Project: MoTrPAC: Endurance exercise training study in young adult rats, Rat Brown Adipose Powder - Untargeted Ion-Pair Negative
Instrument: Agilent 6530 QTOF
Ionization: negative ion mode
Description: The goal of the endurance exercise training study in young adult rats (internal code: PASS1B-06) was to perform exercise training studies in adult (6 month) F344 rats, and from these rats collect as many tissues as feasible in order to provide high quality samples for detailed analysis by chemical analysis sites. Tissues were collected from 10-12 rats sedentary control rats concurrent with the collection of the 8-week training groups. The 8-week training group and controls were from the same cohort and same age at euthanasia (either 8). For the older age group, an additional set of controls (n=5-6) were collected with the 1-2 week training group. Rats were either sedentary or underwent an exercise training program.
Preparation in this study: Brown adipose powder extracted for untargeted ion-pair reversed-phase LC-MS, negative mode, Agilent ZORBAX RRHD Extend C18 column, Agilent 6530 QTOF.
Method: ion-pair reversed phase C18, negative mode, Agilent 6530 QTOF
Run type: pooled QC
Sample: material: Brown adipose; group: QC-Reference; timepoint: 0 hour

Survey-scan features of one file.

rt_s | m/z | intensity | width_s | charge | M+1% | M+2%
750 | 309.000 | 1.9e3 | 25 | - | - | -
752 | 477.027 | 2.9e3 | 21 | - | - | -
752 | 555.025 | 2.1e3 | 18 | - | - | -
753 | 461.025 | 2.4e3 | 15 | - | - | -
753 | 493.025 | 2.3e3 | 15 | - | - | -
753 | 491.031 | 2.1e3 | 26 | - | - | -
754 | 627.040 | 1.9e3 | 7 | - | - | -
755 | 294.986 | 3.0e3 | 7 | - | - | -
755 | 515.029 | 2.2e3 | 10 | - | - | -
756 | 445.025 | 2.2e3 | 11 | - | - | -
756 | 453.018 | 2.0e3 | 12 | - | - | -
756 | 573.030 | 2.0e3 | 16 | - | - | -
757 | 507.030 | 2.3e3 | 20 | - | - | -
757 | 591.039 | 2.1e3 | 14 | - | - | -
757 | 497.019 | 2.0e3 | 11 | - | - | -
757 | 639.029 | 1.9e3 | 10 | - | - | -
757 | 607.041 | 1.9e3 | 9 | - | - | -
758 | 583.033 | 2.5e3 | 13 | - | - | -
758 | 435.016 | 2.2e3 | 12 | - | - | -
758 | 431.022 | 2.1e3 | 30 | - | - | -
758 | 403.014 | 2.0e3 | 16 | - | - | -
759 | 512.269 | 6.0e3 | 5 | 1 | 27 | -
759 | 484.375 | 3.1e3 | 7 | - | - | -
759 | 573.043 | 2.3e3 | 7 | - | - | -
759 | 439.017 | 2.0e3 | 9 | - | - | -
759 | 599.260 | 2.0e3 | 6 | - | - | -
759 | 358.999 | 1.9e3 | 4 | - | - | -
760 | 514.283 | 7.0e3 | 6 | 1 | 34 | -
760 | 454.052 | 3.8e3 | 4 | - | - | -
760 | 457.025 | 2.3e3 | 23 | - | - | -
760 | 597.247 | 2.0e3 | 7 | - | - | -
761 | 533.026 | 2.4e3 | 24 | - | - | -
761 | 505.018 | 2.3e3 | 5 | - | - | -
762 | 373.011 | 2.5e3 | 43 | - | - | -
762 | 443.017 | 2.3e3 | 16 | - | - | -
762 | 475.031 | 2.3e3 | 6 | - | - | -
762 | 417.013 | 2.2e3 | 21 | - | - | -
763 | 499.016 | 2.8e3 | 15 | - | - | -
763 | 427.021 | 2.2e3 | 30 | - | - | -
763 | 541.036 | 2.2e3 | 12 | 1 | 45 | -
